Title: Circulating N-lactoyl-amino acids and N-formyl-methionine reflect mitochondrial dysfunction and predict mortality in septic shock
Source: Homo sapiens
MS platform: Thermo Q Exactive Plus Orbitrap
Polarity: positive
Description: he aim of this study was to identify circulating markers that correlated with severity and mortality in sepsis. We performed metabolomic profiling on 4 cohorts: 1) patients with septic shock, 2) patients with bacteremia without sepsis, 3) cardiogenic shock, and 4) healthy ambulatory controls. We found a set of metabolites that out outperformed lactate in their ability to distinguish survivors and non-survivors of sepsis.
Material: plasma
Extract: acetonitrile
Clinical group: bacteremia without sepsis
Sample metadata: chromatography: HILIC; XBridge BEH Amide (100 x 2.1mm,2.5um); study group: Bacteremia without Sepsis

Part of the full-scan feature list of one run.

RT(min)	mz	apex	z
1.54	772.584	2.5e6	1
1.54	87.174	2.3e6	-
1.54	764.522	1.6e6	1
1.54	87.286	1.0e6	-
1.54	137.071	9.8e5	-
1.54	744.589	9.3e5	1
1.56	758.569	3.1e8	1
1.56	184.073	3.0e6	1
1.56	87.510	2.6e6	-
1.58	84.284	2.0e7	-
1.58	732.553	8.6e6	1
1.58	84.507	3.4e6	-
1.58	744.553	2.7e6	1
1.58	730.537	2.2e6	1
1.58	450.248	2.1e6	1
1.58	84.619	1.7e6	-
1.58	364.130	1.5e6	1
1.58	746.567	1.1e6	1
1.60	496.290	1.9e7	1
1.60	195.087	9.7e6	1
1.60	257.189	7.2e6	1
1.60	758.626	1.2e6	-
1.60	716.522	1.0e6	1
1.62	358.243	9.0e7	1
1.62	402.269	8.1e7	1
1.62	446.295	5.4e7	1
1.62	314.217	5.0e7	1
1.62	194.117	2.1e7	1
1.62	270.191	1.1e7	1
1.62	403.360	1.0e7	1
1.62	297.190	6.1e6	1
1.62	426.357	3.8e6	1
1.62	341.217	3.0e6	1
1.62	729.589	2.7e6	1
1.62	675.543	2.1e6	1
1.62	424.341	1.8e6	1
1.62	774.562	1.8e6	1
1.62	209.138	1.7e6	-
1.62	400.342	1.7e6	1
1.62	342.230	1.5e6	2
1.62	466.298	1.0e6	1
1.64	490.322	3.1e7	1
1.64	534.348	1.7e7	1
1.64	381.367	1.4e7	1
1.64	701.558	1.0e7	1
1.64	578.374	9.5e6	1
1.64	703.574	9.4e6	1
1.64	253.164	5.9e6	1
1.64	622.400	5.3e6	1
1.64	666.426	2.4e6	1
1.64	468.258	1.7e6	1
1.64	811.666	1.5e6	1
1.64	364.243	1.4e6	2
1.64	464.282	1.2e6	1
1.64	385.242	1.1e6	-
1.64	710.452	1.1e6	1
1.64	517.330	1.1e6	-
1.64	386.256	9.6e5	2
1.66	370.295	1.2e6	1
1.68	524.371	9.6e6	1
1.68	358.294	3.1e6	1
1.68	299.139	2.0e6	1
1.68	583.254	1.7e6	1
1.68	568.339	1.1e6	1
1.70	522.355	7.6e6	1
1.70	368.279	1.5e6	-
1.72	496.339	3.6e7	1
1.72	520.339	7.4e6	1
1.72	512.285	1.6e6	1
1.72	344.279	1.4e6	1
1.72	526.292	1.1e6	1
1.74	342.263	2.4e6	1
1.74	416.315	1.7e6	1
1.80	137.071	1.8e6	1
1.86	381.367	4.1e6	1
1.90	181.072	3.6e6	1
1.90	245.070	3.2e6	1
1.92	207.059	2.8e6	1
1.94	123.055	1.9e6	1
1.98	344.228	2.7e6	1
1.98	300.201	1.0e6	1
2.00	388.254	1.5e6	1
2.02	235.057	2.0e6	1
2.04	118.086	1.6e6	1
2.06	185.128	1.4e7	1
2.06	126.091	1.2e6	1
2.06	100.076	9.3e5	1
2.21	240.159	1.2e7	1
2.21	205.122	1.6e6	-
2.23	169.097	2.6e6	1
2.25	153.066	2.4e7	1
2.25	524.371	2.2e6	1
2.25	154.069	1.8e6	1
2.25	522.355	1.5e6	1
2.33	362.151	9.6e7	1
2.33	520.339	1.7e6	1
2.33	328.248	1.3e6	1
2.33	723.294	1.1e6	1
2.35	496.339	8.8e6	1
2.35	316.248	5.9e6	1
2.35	420.204	4.0e6	1
2.35	597.287	1.9e6	1
2.35	384.132	1.5e6	1
2.35	136.039	1.4e6	1
2.43	314.232	7.6e6	1
2.55	312.217	1.3e6	1
2.65	370.149	1.1e6	1
2.65	358.258	1.1e6	-
2.78	291.236	1.1e7	-
2.78	288.217	5.4e6	1
2.78	310.201	2.9e6	1
2.86	194.118	5.0e6	1
2.86	292.239	1.8e6	1
2.86	137.071	1.3e6	-
2.88	392.131	1.2e6	1
2.96	137.071	1.5e6	1
2.99	308.085	1.0e6	1
3.07	137.046	9.0e6	-
3.09	137.071	1.3e6	-
3.11	159.028	8.8e6	1
3.11	175.002	1.7e6	1
3.11	295.066	1.6e6	1
3.15	375.261	8.6e6	2
3.15	273.084	1.1e6	-
3.17	137.046	7.1e7	1
3.17	286.201	1.1e7	1
3.17	247.144	3.5e6	1
3.17	749.515	1.9e6	1
3.17	136.048	1.1e6	1
3.19	250.104	1.1e7	1
3.19	332.243	3.3e6	1
3.19	113.035	3.1e6	-
3.21	114.069	6.2e6	1
3.21	114.071	3.6e6	1
3.21	136.048	1.7e6	1
3.21	114.072	1.4e6	-
3.25	226.082	1.5e6	1
3.25	228.122	1.3e6	-
3.25	114.027	1.1e6	-
3.27	227.125	6.5e7	1
3.27	339.141	2.2e6	1
3.29	114.066	6.9e8	1
3.29	115.069	3.2e7	1
3.29	115.063	7.6e6	1
3.29	112.050	9.6e5	-
3.33	114.107	9.9e5	-
3.37	166.072	5.0e6	1
3.37	142.086	1.2e6	1
3.43	260.186	7.3e6	1
3.43	247.092	1.6e6	1
3.43	115.050	1.5e6	1
3.45	100.112	1.0e6	1
3.47	271.092	1.5e6	1
3.56	181.053	3.7e6	1
3.64	338.050	2.7e6	-
3.66	243.134	2.2e6	1
3.66	547.304	1.9e6	1
3.66	432.310	1.8e6	1
3.66	336.053	1.4e6	-
3.68	280.154	7.9e6	1
3.68	340.047	2.2e6	-
3.68	100.051	1.3e6	-
3.70	265.118	3.0e7	1
3.70	414.300	6.3e6	1
3.70	130.050	4.1e6	1
3.70	713.066	3.0e6	1
3.70	711.069	2.6e6	1
3.70	717.060	1.4e6	1
3.70	446.053	1.3e6	-
3.70	709.072	1.3e6	-
3.70	444.056	1.3e6	-
3.70	84.044	9.6e5	-
3.70	91.054	9.4e5	1
3.72	372.223	1.4e7	1
3.72	416.249	9.2e6	1
3.72	460.275	5.2e6	1
3.72	504.301	2.8e6	1
3.72	548.327	1.4e6	1
3.72	355.196	9.6e5	-
3.74	328.196	1.9e7	1
3.74	284.170	1.4e7	1
3.74	304.212	5.7e6	1
3.74	267.144	3.5e6	1
3.74	311.170	2.1e6	1
3.74	313.085	1.5e6	1
3.74	170.117	9.5e5	1
3.76	169.061	4.4e6	1
3.78	130.061	3.7e6	1
3.78	240.144	3.3e6	1
3.78	466.316	2.3e6	1
3.78	223.118	2.0e6	1
3.78	430.295	1.1e6	1
3.78	448.305	9.7e5	1
3.80	255.226	3.0e7	1
3.80	121.028	1.1e6	1
3.82	246.170	5.0e6	1
3.84	146.027	2.9e6	1
3.89	137.046	2.4e6	1
3.91	348.135	2.4e6	1
3.91	122.081	1.2e6	1
